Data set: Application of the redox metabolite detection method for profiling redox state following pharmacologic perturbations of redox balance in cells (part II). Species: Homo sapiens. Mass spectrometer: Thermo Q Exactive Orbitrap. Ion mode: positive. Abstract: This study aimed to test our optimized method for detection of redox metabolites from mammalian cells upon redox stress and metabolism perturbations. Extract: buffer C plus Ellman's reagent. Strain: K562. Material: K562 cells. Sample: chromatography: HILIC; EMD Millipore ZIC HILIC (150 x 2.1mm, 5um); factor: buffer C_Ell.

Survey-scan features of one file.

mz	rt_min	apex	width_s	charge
675.542	1.79	1.3e6	13	-
428.021	1.82	4.6e6	8	-
470.068	1.82	1.6e6	11	-
524.371	1.86	5.1e6	17	1
522.355	1.86	4.2e6	17	1
496.339	1.89	7.7e6	17	1
113.060	1.93	3.0e6	11	-
161.041	1.96	1.5e6	6	-
149.059	1.96	1.4e6	11	-
217.107	1.96	1.3e6	8	-
335.105	2.00	4.4e8	11	1
380.163	2.00	3.8e8	11	1
160.042	2.00	2.7e8	8	1
176.070	2.00	1.1e8	8	1
114.037	2.00	1.6e7	8	1
408.194	2.00	1.6e7	13	1
357.087	2.00	1.3e7	11	1
352.132	2.00	1.3e7	11	1
691.185	2.00	9.7e6	8	1
373.061	2.00	5.7e6	8	-
307.110	2.00	4.1e6	11	1
91.054	2.00	3.0e6	11	-
189.069	2.00	2.5e6	11	-
197.117	2.00	2.3e6	11	-
251.185	2.00	1.4e6	11	-
432.280	2.03	1.5e6	11	-
343.295	2.07	2.8e6	15	1
309.126	2.10	2.2e7	11	1
388.253	2.10	2.6e6	9	-
344.227	2.14	2.9e6	9	-
211.144	2.14	1.4e6	11	-
300.201	2.18	2.6e6	9	-
135.101	2.18	1.3e6	9	-
160.042	2.21	2.6e7	6	-
124.087	2.21	6.1e6	30	1
283.174	2.21	1.4e6	11	-
573.237	2.25	1.1e7	9	1
528.179	2.25	9.7e6	9	1
239.148	2.25	9.2e6	9	1
353.116	2.25	3.1e6	9	1
256.175	2.25	2.0e6	9	-
284.206	2.25	1.7e6	9	-
180.102	2.25	1.4e6	11	-
74.096	2.36	2.4e7	17	-
195.122	2.36	1.6e7	15	1
240.180	2.36	2.3e6	13	1
139.123	2.39	1.6e6	28	1
160.075	2.46	1.9e6	13	1
151.096	2.68	1.1e7	13	1
194.081	2.68	5.5e6	19	1
168.123	2.68	2.7e6	13	1
239.139	2.68	2.1e6	24	-
355.063	2.68	1.4e6	19	1
298.096	2.75	4.3e7	15	1
74.096	2.75	1.7e7	9	-
136.062	2.75	1.5e6	15	1
130.086	2.75	1.3e6	17	-
79.021	2.82	6.8e6	9	-
130.159	2.90	2.0e6	84	1
339.263	2.93	1.4e6	84	-
81.017	2.97	6.1e7	9	1
157.035	2.97	3.5e7	9	1
74.096	2.97	2.2e7	13	-
79.039	2.97	2.2e6	9	-
79.030	2.97	1.3e6	9	-
80.024	3.00	2.5e7	13	1
79.024	3.00	9.4e6	9	1
80.020	3.00	8.5e6	13	-
79.024	3.00	3.7e6	11	-
79.002	3.00	1.8e6	11	-
79.026	3.00	1.6e6	9	-
79.029	3.00	1.5e6	6	-
123.055	3.04	3.9e7	11	1
79.019	3.04	7.3e6	13	-
79.040	3.04	2.5e6	11	-
79.025	3.04	1.4e6	19	-
79.021	3.08	8.6e8	9	-
167.093	3.08	5.1e6	13	1
417.020	3.08	1.3e6	17	1
246.169	3.11	4.4e7	17	1
284.196	3.11	1.3e6	101	1
79.021	3.15	2.5e8	6	-
144.982	3.15	1.6e6	19	-
355.063	3.18	3.7e7	15	1
97.076	3.18	4.8e6	11	1
79.021	3.22	1.3e8	9	-
74.096	3.22	2.0e7	9	1
477.950	3.26	4.9e6	34	1
130.159	3.26	2.3e6	70	-
505.981	3.33	1.3e6	26	1
124.087	3.40	3.5e6	24	-
79.021	3.43	4.3e7	11	-
74.096	3.47	1.7e7	21	-
185.092	3.47	2.7e6	19	1
152.070	3.47	2.0e6	6	-
353.116	3.51	2.0e7	32	1
124.087	3.51	4.2e6	26	-
377.145	3.51	2.3e6	21	1
170.081	3.54	1.0e8	9	1
137.046	3.54	1.5e6	15	1
232.154	3.58	3.3e7	17	1
79.021	3.58	3.2e7	17	-
152.070	3.58	1.0e7	9	1
309.126	3.61	2.0e6	30	1
474.008	3.65	5.0e7	26	1
878.876	3.68	6.1e6	19	1
873.920	3.68	2.5e6	21	1
168.065	3.75	5.1e6	13	1
150.055	3.75	1.9e6	13	-
450.932	3.79	1.8e7	23	1
466.907	3.79	3.8e6	26	-
445.945	3.79	1.3e6	21	-
445.977	3.83	1.9e8	30	1
846.903	3.83	2.6e6	11	1
410.940	3.83	2.0e6	28	1
335.105	3.90	8.4e7	36	1
337.101	3.97	3.4e6	36	-
74.096	4.28	7.2e6	8	-
136.062	4.32	4.2e6	15	1
442.036	4.43	1.2e7	42	1
218.138	4.43	1.0e7	17	1
414.005	4.46	8.0e8	38	1
378.968	4.46	7.0e6	36	-
336.023	4.46	1.3e6	47	-
809.976	4.50	1.3e7	32	1
117.085	4.50	5.0e6	6	-
414.042	4.50	2.0e6	36	-
114.066	4.57	4.1e7	15	1
117.085	4.57	7.7e6	8	1
414.028	4.60	3.8e6	8	-
414.034	4.64	4.7e6	42	-
220.118	4.67	1.5e8	23	1
417.003	4.67	1.0e7	38	-
413.982	4.67	6.5e6	25	-
413.976	4.67	5.9e6	38	-
811.974	4.67	3.5e6	32	-
202.107	4.67	3.4e6	25	1
413.968	4.67	2.3e6	32	-
79.021	4.67	2.1e6	15	-
417.996	4.67	1.5e6	30	-
396.979	4.67	1.4e6	34	-
245.095	4.71	9.4e6	13	1
511.138	4.71	2.1e6	19	1
353.116	4.74	2.0e8	13	1
198.087	4.74	2.8e7	8	1
309.126	4.74	2.2e7	11	1
74.096	4.74	6.1e6	25	-
160.042	4.74	4.0e6	15	1
166.078	4.74	1.3e6	8	-
166.086	4.78	2.9e8	13	1
120.081	4.78	1.9e8	13	1
562.057	4.78	6.5e6	15	1
687.214	4.78	5.6e6	17	1
103.054	4.78	5.3e6	13	1
172.106	4.78	4.9e6	13	-
149.060	4.78	3.4e6	13	1
126.101	4.78	2.7e6	13	-
131.049	4.78	2.4e6	13	1
398.976	4.78	1.5e6	13	1
353.093	4.78	1.3e6	13	-
176.113	4.81	1.4e7	13	-
129.104	4.81	6.1e6	13	-
171.076	4.81	4.3e6	13	1
166.079	4.81	1.8e6	13	-
120.083	4.81	1.4e6	8	1
79.021	4.85	1.9e6	13	-
166.094	4.85	1.3e6	13	-
146.081	4.89	1.8e6	15	-
124.087	4.96	3.9e6	94	-
418.961	4.99	2.2e7	38	1
814.932	4.99	8.3e6	38	-
294.154	4.99	2.5e6	23	1
239.139	4.99	1.4e6	86	-
434.935	5.03	2.9e6	43	-
816.930	5.03	2.1e6	40	1
815.935	5.10	3.0e6	40	-
112.050	5.13	3.5e6	15	1
141.066	5.17	3.2e6	23	1
118.086	5.20	1.7e6	34	-
142.062	5.20	1.5e6	15	-
528.074	5.28	3.0e6	17	1
209.092	5.31	7.0e6	15	1
192.065	5.31	2.1e6	15	1
836.913	5.31	1.8e6	26	1
132.102	5.35	2.5e8	15	1
86.096	5.35	7.2e7	11	1
118.086	5.35	2.4e6	15	-
144.102	5.35	1.5e6	13	-
370.233	5.35	1.4e6	17	1
74.096	5.38	6.9e6	60	-
139.119	5.38	4.2e6	15	-
171.113	5.38	3.6e6	86	-
760.583	5.38	2.2e6	75	1
203.103	5.38	1.5e6	23	-
86.096	5.42	6.7e7	13	-
204.123	5.60	1.4e8	17	1
162.076	5.67	6.6e6	17	1
130.086	5.70	1.9e6	11	1
86.096	5.77	7.4e7	11	1
132.102	5.81	2.1e8	15	1
